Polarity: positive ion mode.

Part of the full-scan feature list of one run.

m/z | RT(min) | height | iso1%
146.980 | 15.97 | 3.1e1 | -
629.564 | 15.97 | 2.9e1 | -
494.476 | 15.97 | 2.6e1 | -
715.182 | 15.97 | 1.9e1 | -
380.336 | 15.97 | 1.8e1 | -
441.312 | 15.97 | 1.7e1 | -
689.673 | 15.97 | 1.7e1 | -
568.577 | 15.97 | 6.4e1 | -
636.627 | 15.97 | 5.8e1 | -
650.653 | 15.97 | 4.6e1 | -
670.621 | 15.97 | 2.8e1 | -
666.676 | 15.97 | 2.6e1 | -
704.695 | 15.97 | 2.5e1 | -
142.992 | 15.97 | 1.9e1 | -
545.459 | 15.97 | 1.6e1 | -
538.523 | 15.98 | 5.0e1 | -
141.984 | 15.98 | 4.8e1 | -
642.583 | 15.98 | 3.1e1 | -
937.577 | 15.98 | 2.9e1 | -
527.537 | 15.98 | 2.0e1 | -
245.881 | 15.98 | 1.9e1 | -
594.596 | 15.99 | 6.6e1 | -
588.543 | 15.99 | 4.6e1 | -
512.507 | 15.99 | 3.8e1 | -
678.688 | 15.99 | 3.6e1 | -
523.349 | 15.99 | 3.4e1 | -
621.607 | 15.99 | 3.2e1 | -
728.692 | 15.99 | 1.7e1 | -
424.365 | 15.99 | 1.7e1 | -
662.653 | 16.00 | 5.2e1 | -
524.511 | 16.00 | 4.7e1 | -
652.651 | 16.00 | 4.0e1 | -
813.516 | 16.00 | 3.5e1 | -
814.499 | 16.00 | 2.5e1 | -
441.318 | 16.00 | 2.2e1 | -
661.646 | 16.00 | 2.2e1 | -
357.267 | 16.00 | 2.1e1 | -
102.126 | 16.00 | 1.9e1 | -
550.526 | 16.01 | 6.4e1 | -
525.514 | 16.01 | 3.8e1 | -
115.963 | 16.01 | 1.5e1 | -
545.473 | 16.01 | 1.2e1 | -
618.587 | 16.02 | 5.7e1 | -
538.533 | 16.02 | 5.2e1 | -
624.635 | 16.02 | 4.3e1 | -
520.486 | 16.02 | 3.3e1 | -
182.193 | 16.02 | 2.7e1 | -
401.291 | 16.02 | 2.3e1 | -
700.663 | 16.02 | 1.9e1 | -
593.573 | 16.02 | 5.7e1 | -
184.985 | 16.02 | 5.1e1 | -
595.598 | 16.02 | 3.6e1 | -
658.624 | 16.02 | 3.5e1 | -
617.572 | 16.02 | 3.0e1 | -
496.481 | 16.02 | 2.7e1 | -
546.505 | 16.02 | 2.7e1 | -
663.660 | 16.02 | 2.0e1 | -
610.624 | 16.03 | 5.4e1 | -
637.641 | 16.03 | 3.1e1 | -
649.634 | 16.03 | 2.9e1 | -
684.620 | 16.03 | 2.9e1 | -
468.431 | 16.03 | 2.1e1 | -
663.432 | 16.03 | 2.1e1 | -
602.558 | 16.04 | 5.3e1 | -
633.409 | 16.04 | 5.1e1 | -
181.121 | 16.04 | 2.7e1 | -
563.518 | 16.04 | 2.5e1 | -
561.515 | 16.04 | 2.2e1 | -
663.452 | 16.04 | 2.1e1 | -
316.204 | 16.04 | 1.9e1 | -
606.599 | 16.05 | 5.6e1 | -
665.397 | 16.05 | 5.0e1 | -
632.607 | 16.05 | 4.5e1 | -
591.558 | 16.05 | 4.1e1 | -
435.284 | 16.05 | 3.1e1 | -
660.446 | 16.05 | 2.2e1 | -
384.343 | 16.05 | 2.1e1 | -
928.247 | 16.05 | 1.1e1 | -
607.585 | 16.06 | 4.8e1 | -
638.644 | 16.06 | 3.9e1 | -
635.631 | 16.06 | 3.3e1 | -
512.512 | 16.06 | 3.2e1 | -
528.427 | 16.06 | 2.2e1 | -
694.715 | 16.06 | 2.1e1 | -
223.988 | 16.06 | 1.8e1 | -
389.272 | 16.07 | 6.2e1 | -
650.645 | 16.07 | 5.1e1 | 60
616.569 | 16.07 | 4.8e1 | -
577.533 | 16.07 | 4.6e1 | -
275.275 | 16.07 | 4.3e1 | -
537.525 | 16.07 | 2.9e1 | -
706.697 | 16.07 | 2.6e1 | -
311.573 | 16.07 | 2.4e1 | -
436.300 | 16.07 | 1.3e1 | -
513.524 | 16.07 | 1.2e1 | -
507.277 | 16.08 | 6.5e1 | -
310.736 | 16.08 | 6.1e1 | -
621.598 | 16.08 | 4.6e1 | -
588.542 | 16.08 | 4.1e1 | -
609.604 | 16.08 | 3.9e1 | -
523.502 | 16.08 | 2.3e1 | -
525.516 | 16.08 | 2.3e1 | -
542.563 | 16.08 | 2.3e1 | -
611.628 | 16.08 | 2.0e1 | -
648.627 | 16.08 | 5.0e1 | -
498.495 | 16.08 | 3.2e1 | -
521.475 | 16.08 | 2.5e1 | -
494.463 | 16.08 | 2.5e1 | -
927.232 | 16.08 | 2.3e1 | -
145.958 | 16.08 | 2.3e1 | -
700.679 | 16.08 | 2.0e1 | -
564.552 | 16.09 | 6.5e1 | -
538.521 | 16.09 | 5.4e1 | -
200.166 | 16.09 | 3.3e1 | -
186.982 | 16.09 | 2.3e1 | -
625.637 | 16.09 | 2.2e1 | -
629.575 | 16.09 | 2.0e1 | -
528.413 | 16.09 | 1.8e1 | -
484.468 | 16.09 | 1.3e1 | -
664.653 | 16.10 | 4.2e1 | -
553.538 | 16.10 | 3.5e1 | -
688.648 | 16.11 | 2.7e1 | -
728.696 | 16.11 | 1.3e1 | -
631.583 | 16.12 | 3.0e1 | -
549.515 | 16.12 | 2.8e1 | -
594.582 | 16.13 | 6.6e1 | -
610.616 | 16.13 | 5.7e1 | -
136.025 | 16.13 | 1.9e1 | -
507.267 | 16.13 | 5.6e1 | -
554.560 | 16.13 | 5.5e1 | -
616.581 | 16.13 | 5.3e1 | -
662.652 | 16.13 | 4.8e1 | -
603.556 | 16.13 | 4.1e1 | -
704.713 | 16.13 | 2.3e1 | -
583.591 | 16.13 | 2.3e1 | -
622.611 | 16.14 | 6.1e1 | -
576.539 | 16.14 | 5.8e1 | -
638.648 | 16.14 | 4.2e1 | -
607.596 | 16.14 | 3.7e1 | -
510.494 | 16.14 | 3.7e1 | -
633.608 | 16.14 | 3.1e1 | -
506.463 | 16.14 | 2.8e1 | -
629.574 | 16.14 | 1.8e1 | -
512.401 | 16.14 | 1.6e1 | -
523.493 | 16.14 | 1.5e1 | -
758.559 | 16.14 | 1.3e1 | -
538.529 | 16.15 | 5.9e1 | 57
652.667 | 16.15 | 3.6e1 | -
649.627 | 16.15 | 3.2e1 | -
659.625 | 16.15 | 2.9e1 | -
674.663 | 16.15 | 2.6e1 | -
561.504 | 16.15 | 2.5e1 | -
112.087 | 16.15 | 2.0e1 | -
124.087 | 16.15 | 1.3e1 | -
171.152 | 16.15 | 1.2e1 | -
651.634 | 16.16 | 2.4e1 | -
598.513 | 16.16 | 2.2e1 | -
186.980 | 16.16 | 2.1e1 | -
632.598 | 16.17 | 5.7e1 | -
548.513 | 16.17 | 4.5e1 | -
676.667 | 16.17 | 4.2e1 | -
617.425 | 16.17 | 4.1e1 | -
589.534 | 16.17 | 3.4e1 | -
140.996 | 16.17 | 2.5e1 | -
555.565 | 16.17 | 2.4e1 | -
687.634 | 16.17 | 1.4e1 | -
648.637 | 16.18 | 5.7e1 | -
636.638 | 16.18 | 5.4e1 | -
644.605 | 16.18 | 4.4e1 | -
522.498 | 16.18 | 4.1e1 | -
563.531 | 16.18 | 4.1e1 | -
595.583 | 16.18 | 3.7e1 | -
537.507 | 16.18 | 3.5e1 | -
617.583 | 16.18 | 3.3e1 | -
653.674 | 16.18 | 1.8e1 | -
613.549 | 16.18 | 1.5e1 | -
672.638 | 16.19 | 3.7e1 | -
556.568 | 16.19 | 2.3e1 | -
639.652 | 16.19 | 2.0e1 | -
689.520 | 16.19 | 1.5e1 | -
105.958 | 16.19 | 1.5e1 | -
625.531 | 16.19 | 1.3e1 | -
648.624 | 16.19 | 5.1e1 | -
638.636 | 16.19 | 4.2e1 | -
524.520 | 16.19 | 4.1e1 | -
643.575 | 16.19 | 3.3e1 | -
532.478 | 16.19 | 2.7e1 | -
599.420 | 16.20 | 5.1e1 | -
529.411 | 16.20 | 2.1e1 | -
547.492 | 16.20 | 2.0e1 | -
622.621 | 16.21 | 6.6e1 | 49
596.598 | 16.21 | 6.3e1 | -
634.620 | 16.21 | 6.2e1 | -
599.407 | 16.21 | 6.0e1 | -
590.555 | 16.21 | 5.9e1 | -
565.542 | 16.21 | 4.1e1 | -
603.549 | 16.21 | 3.8e1 | -
621.601 | 16.21 | 3.8e1 | -
656.599 | 16.21 | 3.3e1 | -
429.305 | 16.21 | 2.6e1 | -
112.518 | 16.21 | 2.4e1 | -
685.598 | 16.21 | 1.3e1 | -
630.588 | 16.22 | 4.7e1 | -
588.549 | 16.22 | 4.4e1 | -
250.178 | 16.22 | 4.3e1 | -
186.985 | 16.22 | 2.4e1 | -
223.990 | 16.22 | 2.0e1 | -
553.546 | 16.23 | 3.5e1 | -
573.495 | 16.23 | 3.0e1 | -
228.197 | 16.23 | 3.0e1 | -
583.584 | 16.23 | 2.6e1 | -
561.506 | 16.23 | 2.2e1 | -
413.262 | 16.23 | 1.9e1 | -
611.533 | 16.23 | 1.7e1 | -
584.488 | 16.23 | 1.7e1 | -
541.553 | 16.23 | 1.7e1 | -
602.558 | 16.24 | 4.9e1 | -
534.506 | 16.24 | 3.9e1 | -
647.604 | 16.24 | 3.6e1 | -
601.416 | 16.24 | 2.8e1 | -
284.183 | 16.24 | 1.7e1 | -
526.529 | 16.24 | 4.1e1 | -
591.548 | 16.24 | 3.4e1 | -
407.331 | 16.24 | 3.1e1 | -
357.255 | 16.24 | 2.7e1 | -
613.538 | 16.24 | 2.2e1 | -
170.100 | 16.24 | 1.5e1 | -
678.677 | 16.25 | 3.7e1 | -
339.343 | 16.25 | 2.5e1 | -
493.453 | 16.25 | 1.2e1 | -
245.880 | 16.25 | 1.2e1 | -
366.320 | 16.25 | 1.2e1 | -
652.654 | 16.26 | 5.4e1 | -
704.684 | 16.26 | 3.7e1 | -
508.478 | 16.26 | 3.0e1 | -
674.648 | 16.26 | 3.0e1 | -
673.620 | 16.26 | 2.6e1 | -
424.365 | 16.26 | 1.5e1 | -
636.631 | 16.27 | 5.8e1 | -
554.565 | 16.27 | 5.1e1 | -
635.614 | 16.27 | 4.0e1 | -
690.680 | 16.27 | 3.8e1 | -
651.644 | 16.27 | 2.9e1 | -
696.627 | 16.27 | 2.2e1 | -
703.491 | 16.27 | 1.7e1 | -
707.491 | 16.27 | 1.3e1 | -
605.575 | 16.28 | 4.8e1 | -
546.502 | 16.28 | 2.4e1 | -
182.965 | 16.28 | 2.3e1 | -
217.106 | 16.28 | 2.0e1 | -
621.610 | 16.29 | 4.3e1 | -
587.516 | 16.29 | 2.9e1 | -
628.578 | 16.29 | 2.9e1 | -
140.996 | 16.29 | 2.8e1 | -
556.566 | 16.29 | 2.4e1 | -
380.337 | 16.29 | 1.9e1 | -
495.332 | 16.29 | 1.9e1 | -
525.519 | 16.29 | 1.8e1 | -
391.295 | 16.29 | 1.6e1 | -
628.194 | 16.30 | 5.7e1 | -
581.579 | 16.30 | 4.0e1 | -
661.643 | 16.30 | 2.9e1 | -
684.622 | 16.30 | 2.7e1 | -
621.400 | 16.30 | 2.6e1 | -
746.732 | 16.30 | 1.2e1 | -
674.655 | 16.30 | 3.1e1 | -
667.672 | 16.30 | 2.9e1 | -
692.689 | 16.30 | 2.9e1 | -
498.495 | 16.30 | 2.4e1 | -
751.494 | 16.30 | 1.7e1 | -
113.014 | 16.30 | 1.5e1 | -
650.649 | 16.31 | 5.7e1 | -
647.608 | 16.31 | 3.6e1 | -
645.614 | 16.31 | 3.3e1 | -
675.531 | 16.31 | 2.2e1 | -
524.512 | 16.32 | 4.2e1 | -
182.189 | 16.32 | 3.5e1 | -
633.609 | 16.32 | 3.4e1 | -
678.667 | 16.32 | 3.4e1 | -
512.514 | 16.32 | 3.4e1 | -
569.579 | 16.32 | 2.9e1 | -
520.485 | 16.32 | 2.6e1 | -
732.732 | 16.32 | 2.0e1 | -
518.338 | 16.32 | 1.8e1 | -
136.023 | 16.32 | 1.5e1 | -
577.543 | 16.33 | 4.3e1 | -
574.523 | 16.33 | 3.9e1 | -
641.571 | 16.33 | 2.6e1 | -
632.594 | 16.34 | 5.5e1 | -
579.557 | 16.34 | 4.8e1 | -
588.547 | 16.34 | 4.6e1 | -
589.539 | 16.34 | 2.7e1 | -
625.638 | 16.35 | 3.6e1 | -
103.960 | 16.35 | 2.8e1 | -
598.619 | 16.35 | 2.4e1 | -
146.983 | 16.35 | 4.9e1 | -
621.599 | 16.35 | 4.0e1 | -
510.503 | 16.35 | 2.7e1 | -
643.591 | 16.35 | 2.4e1 | -
384.347 | 16.35 | 2.3e1 | -
541.550 | 16.35 | 1.7e1 | -
250.182 | 16.35 | 1.2e1 | -
606.284 | 16.36 | 6.3e1 | -
565.533 | 16.36 | 4.0e1 | -
611.624 | 16.36 | 3.3e1 | -
684.634 | 16.36 | 3.2e1 | -
170.099 | 16.36 | 1.1e1 | -
551.520 | 16.37 | 3.6e1 | -
666.686 | 16.37 | 3.6e1 | -
615.544 | 16.37 | 3.1e1 | -
494.458 | 16.37 | 2.5e1 | -
698.639 | 16.37 | 2.3e1 | -
695.600 | 16.37 | 1.6e1 | -
538.528 | 16.38 | 5.7e1 | -
562.530 | 16.38 | 4.9e1 | -
660.639 | 16.38 | 4.9e1 | -
522.502 | 16.38 | 3.3e1 | -
111.522 | 16.38 | 1.8e1 | -
607.589 | 16.39 | 4.4e1 | -
621.610 | 16.39 | 4.3e1 | -
595.589 | 16.39 | 3.9e1 | -
609.600 | 16.39 | 3.8e1 | -
692.703 | 16.39 | 3.3e1 | -
658.617 | 16.40 | 4.2e1 | -
567.554 | 16.40 | 4.2e1 | -
605.566 | 16.40 | 3.9e1 | -
645.590 | 16.40 | 3.3e1 | -
441.344 | 16.40 | 2.8e1 | -
620.600 | 16.41 | 6.6e1 | -
661.615 | 16.41 | 3.4e1 | -
672.633 | 16.41 | 3.1e1 | -
668.613 | 16.41 | 2.8e1 | -
184.989 | 16.41 | 2.8e1 | -
498.483 | 16.41 | 2.6e1 | -
730.718 | 16.41 | 2.2e1 | -
136.022 | 16.41 | 1.9e1 | -
391.295 | 16.41 | 1.6e1 | -
619.582 | 16.41 | 4.5e1 | -
577.542 | 16.41 | 4.2e1 | -
586.532 | 16.41 | 3.4e1 | -
526.542 | 16.41 | 3.0e1 | -
547.489 | 16.41 | 2.8e1 | -
561.498 | 16.41 | 2.5e1 | -
102.072 | 16.41 | 1.4e1 | -
112.015 | 16.42 | 4.4e1 | -
146.980 | 16.42 | 3.5e1 | -
589.529 | 16.42 | 3.3e1 | -
675.651 | 16.42 | 2.4e1 | -
102.128 | 16.42 | 2.4e1 | -
535.499 | 16.42 | 2.1e1 | -
528.415 | 16.42 | 1.7e1 | -
578.555 | 16.43 | 6.1e1 | -
522.494 | 16.43 | 4.3e1 | -
581.563 | 16.43 | 4.3e1 | -
534.493 | 16.43 | 3.6e1 | -
751.520 | 16.43 | 1.5e1 | -
468.450 | 16.43 | 1.3e1 | -
338.339 | 16.44 | 6.0e1 | -
620.609 | 16.44 | 5.7e1 | -
550.524 | 16.44 | 5.3e1 | -
603.562 | 16.44 | 3.8e1 | -
672.623 | 16.44 | 2.7e1 | -
100.508 | 16.44 | 2.5e1 | -
496.491 | 16.44 | 2.5e1 | -
484.379 | 16.44 | 2.3e1 | -
352.319 | 16.44 | 1.5e1 | -
105.963 | 16.44 | 1.5e1 | -
554.554 | 16.45 | 4.8e1 | 41
678.679 | 16.45 | 4.4e1 | -
602.563 | 16.45 | 4.3e1 | -
540.543 | 16.45 | 4.2e1 | -
837.590 | 16.45 | 3.1e1 | -
663.456 | 16.45 | 3.1e1 | -
103.957 | 16.45 | 2.9e1 | -
642.582 | 16.45 | 2.7e1 | -
575.528 | 16.45 | 2.5e1 | -
140.998 | 16.45 | 1.6e1 | -
527.412 | 16.45 | 1.2e1 | -
564.549 | 16.46 | 5.2e1 | -
401.281 | 16.46 | 4.5e1 | -
521.474 | 16.46 | 2.1e1 | -
424.360 | 16.46 | 1.8e1 | -
702.544 | 16.46 | 1.8e1 | -
149.023 | 16.46 | 1.8e1 | -
721.551 | 16.46 | 1.7e1 | -
636.630 | 16.46 | 6.2e1 | -
336.319 | 16.46 | 4.5e1 | -
688.660 | 16.46 | 3.5e1 | -
445.301 | 16.46 | 3.2e1 | -
542.558 | 16.46 | 2.4e1 | -
273.166 | 16.46 | 2.1e1 | -
509.474 | 16.46 | 2.0e1 | -
582.591 | 16.47 | 6.0e1 | -
648.632 | 16.47 | 5.1e1 | -
676.661 | 16.47 | 3.9e1 | -
508.474 | 16.47 | 3.2e1 | -
217.107 | 16.47 | 2.8e1 | -
569.577 | 16.47 | 2.6e1 | -
511.492 | 16.47 | 2.2e1 | -
507.455 | 16.47 | 1.8e1 | -
